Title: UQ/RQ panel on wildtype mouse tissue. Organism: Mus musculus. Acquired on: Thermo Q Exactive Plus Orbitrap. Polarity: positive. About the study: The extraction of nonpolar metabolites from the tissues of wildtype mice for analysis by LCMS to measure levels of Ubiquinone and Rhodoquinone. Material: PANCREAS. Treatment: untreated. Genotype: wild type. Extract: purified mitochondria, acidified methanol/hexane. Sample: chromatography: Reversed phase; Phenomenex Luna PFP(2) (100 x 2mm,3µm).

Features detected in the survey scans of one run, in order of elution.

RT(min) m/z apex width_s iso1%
7.08 804.563 2.7e4 17 -
7.09 664.625 6.9e4 39 -
7.10 601.471 2.4e4 9 -
7.11 796.750 2.5e4 7 -
7.12 714.645 2.8e4 5 -
7.12 792.557 2.4e4 4 -
7.14 652.631 4.3e4 42 -
7.14 611.606 3.3e4 4 -
7.14 650.647 2.4e4 44 -
7.15 683.640 3.4e4 38 -
7.17 776.786 2.8e4 10 49
7.18 698.658 5.6e4 40 13
7.19 611.623 3.1e4 6 -
7.22 610.620 6.5e4 7 -
7.23 780.552 2.5e4 42 -
7.27 610.609 7.8e4 25 -
7.27 753.514 2.7e4 17 -
7.27 604.611 2.4e4 15 -
7.28 701.410 2.1e4 9 -
7.29 631.640 3.7e4 9 -
7.34 730.563 2.4e4 16 -
7.36 792.558 2.6e4 9 -
7.36 774.446 2.5e4 10 -
7.36 793.587 2.4e4 48 -
7.39 611.614 3.2e4 26 -
7.48 810.556 3.3e4 4 -
7.50 638.641 2.5e4 6 -
7.51 682.487 2.4e4 70 -
7.53 902.824 5.4e4 8 67
7.53 923.755 3.9e4 12 55
7.55 744.568 2.6e4 56 -
7.56 907.784 2.8e4 9 -
7.57 881.767 5.0e4 12 -
7.58 601.469 2.1e4 34 -
7.59 876.806 6.4e4 13 64
7.59 792.570 2.5e4 6 -
7.60 882.774 3.1e4 11 -
7.61 669.428 2.9e4 40 -
7.62 897.731 5.4e4 14 -
7.62 898.747 3.4e4 10 42
7.62 810.564 3.2e4 6 -
7.62 835.573 2.7e4 53 -
7.62 921.717 2.3e4 17 -
7.63 737.552 3.4e4 69 -
7.63 730.565 2.6e4 6 -
7.63 744.562 2.4e4 3 -
7.65 913.704 2.9e4 9 -
7.67 626.669 3.6e4 21 -
7.69 730.551 2.4e4 5 -
7.77 610.613 6.9e4 20 -
7.77 686.401 4.4e4 7 -
7.77 730.426 3.4e4 15 -
7.77 780.552 2.8e4 23 -
7.77 631.550 2.5e4 23 -
7.77 863.611 2.1e4 10 -
7.78 824.777 2.9e4 10 -
7.79 686.544 2.7e4 75 39
7.79 638.620 2.5e4 4 49
7.79 829.733 2.4e4 10 -
7.83 753.514 2.4e4 25 -
7.86 686.529 2.2e4 7 -
7.87 610.624 6.4e4 5 -
7.92 686.545 2.4e4 8 -
7.98 776.581 2.3e4 72 -
8.00 753.508 2.2e4 4 -
8.01 686.532 2.3e4 3 -
8.01 689.528 2.1e4 22 -
8.01 638.620 2.8e4 1 -
8.01 832.661 2.5e4 18 -
8.02 661.505 2.5e4 59 40
8.02 610.613 7.6e4 16 -
8.02 835.571 2.6e4 6 -
8.02 921.728 2.5e4 25 59
8.02 601.469 2.1e4 6 -
8.03 686.544 2.7e4 3 -
8.03 610.625 6.2e4 1 -
8.04 751.524 2.1e4 16 -
8.04 611.616 3.6e4 26 -
8.04 631.552 2.3e4 2 -
8.05 686.409 4.1e4 4 -
8.05 669.429 2.8e4 15 -
8.05 631.537 2.5e4 6 -
8.05 770.573 2.2e4 30 -
8.05 907.646 2.2e4 4 -
8.06 792.562 2.9e4 33 -
8.06 767.534 2.3e4 43 -
8.06 753.513 2.5e4 8 -
8.08 832.663 2.7e4 7 -
8.08 793.590 2.2e4 5 -
8.09 730.564 2.5e4 28 -
8.10 804.558 3.4e4 58 -
8.10 645.502 2.2e4 45 -
8.10 686.543 2.4e4 3 -
8.13 686.399 4.1e4 2 -
8.13 686.534 2.4e4 1 -
8.14 611.625 2.8e4 2 -
8.14 780.552 2.9e4 27 -
8.15 807.573 2.1e4 18 -
8.16 686.543 2.6e4 18 -
8.17 686.411 3.7e4 4 -
8.18 746.567 2.3e4 6 -
8.18 748.544 2.4e4 1 -
8.20 748.550 2.8e4 10 -
8.21 879.618 2.6e4 7 -
8.21 774.445 2.2e4 6 -
8.22 686.409 4.5e4 9 -
8.22 893.702 2.6e4 19 -
8.22 919.722 2.3e4 5 -
8.22 922.736 2.1e4 1 -
8.23 835.575 2.5e4 12 -
8.23 836.584 2.4e4 10 -
8.23 897.732 2.3e4 2 -
8.23 907.641 2.4e4 14 -
8.25 759.576 2.3e4 127 -
8.25 921.729 2.2e4 6 71
8.25 686.399 3.5e4 1 -
8.25 832.664 2.8e4 8 -
8.25 631.553 2.2e4 1 -
8.26 701.408 2.3e4 15 -
8.26 713.446 2.3e4 9 -
8.27 792.565 3.1e4 9 -
8.28 880.621 2.4e4 38 -
8.29 645.498 2.3e4 3 -
8.29 767.536 2.7e4 72 -
8.30 948.283 2.3e4 11 -
8.30 640.589 5.7e4 74 -
8.30 611.615 3.1e4 12 -
8.30 731.493 2.6e4 3 -
8.31 832.672 2.2e4 1 -
8.31 642.512 3.2e4 106 -
8.31 835.575 2.4e4 11 -
8.31 770.571 2.1e4 8 -
8.31 730.547 2.2e4 2 -
8.31 793.591 2.1e4 2 -
8.32 762.588 2.4e4 9 -
8.32 661.505 2.3e4 20 -
8.32 949.283 2.2e4 12 -
8.32 880.631 2.5e4 10 -
8.33 639.618 2.8e4 2 -
8.33 631.553 2.4e4 1 -
8.33 810.562 3.8e4 31 -
8.33 614.484 3.5e4 91 -
8.33 641.591 2.7e4 27 -
8.34 667.641 2.7e4 17 -
8.34 638.616 6.1e4 9 -
8.35 631.538 2.5e4 1 -
8.35 639.605 2.5e4 2 -
8.35 817.450 3.2e4 1 -
8.35 669.429 2.9e4 21 -
8.35 832.665 2.7e4 14 -
8.35 730.563 2.5e4 28 -
8.35 854.581 2.2e4 16 -
8.37 638.616 5.8e4 2 48
8.37 645.502 2.4e4 20 -
8.37 793.586 2.2e4 3 -
8.37 879.623 3.7e4 49 -
8.37 890.649 2.4e4 32 -
8.38 601.469 2.1e4 12 -
8.38 631.554 2.4e4 3 -
8.38 805.552 2.2e4 1 -
8.39 638.601 5.1e4 1 -
8.39 666.637 5.7e4 25 -
8.40 793.590 2.3e4 2 -
8.41 748.549 2.7e4 30 -
8.41 762.589 2.4e4 5 -
8.41 805.560 2.3e4 45 -
8.42 792.561 2.4e4 5 -
8.44 780.551 2.7e4 6 -
8.44 762.587 2.3e4 3 -
8.45 792.568 2.9e4 2 -
8.45 686.543 2.4e4 6 -
8.45 682.483 2.2e4 3 -
8.47 904.845 2.3e4 12 -
8.47 611.615 3.2e4 7 -
8.47 686.410 4.0e4 11 -
8.50 835.574 2.6e4 6 -
8.50 774.437 2.2e4 15 -
8.50 921.728 2.5e4 15 78
8.51 854.583 2.2e4 22 -
8.51 792.560 2.8e4 12 -
8.51 770.572 2.2e4 14 -
8.52 899.756 2.3e4 5 -
8.53 611.628 3.3e4 1 -
8.53 900.753 2.6e4 12 -
8.53 793.589 2.2e4 2 -
8.53 639.617 2.2e4 4 -
8.54 686.398 3.5e4 1 -
8.54 785.588 2.2e4 11 -
8.54 686.534 2.4e4 1 -
8.56 686.410 3.9e4 2 -
8.56 730.424 3.5e4 35 -
8.56 899.758 2.4e4 2 -
8.56 836.587 2.2e4 3 -
8.56 793.584 2.1e4 1 -
8.57 762.589 2.3e4 6 -
8.58 878.821 5.4e4 17 -
8.58 832.667 2.4e4 5 -
8.59 686.403 3.5e4 1 -
8.59 686.543 2.4e4 3 -
8.59 753.521 2.3e4 2 55
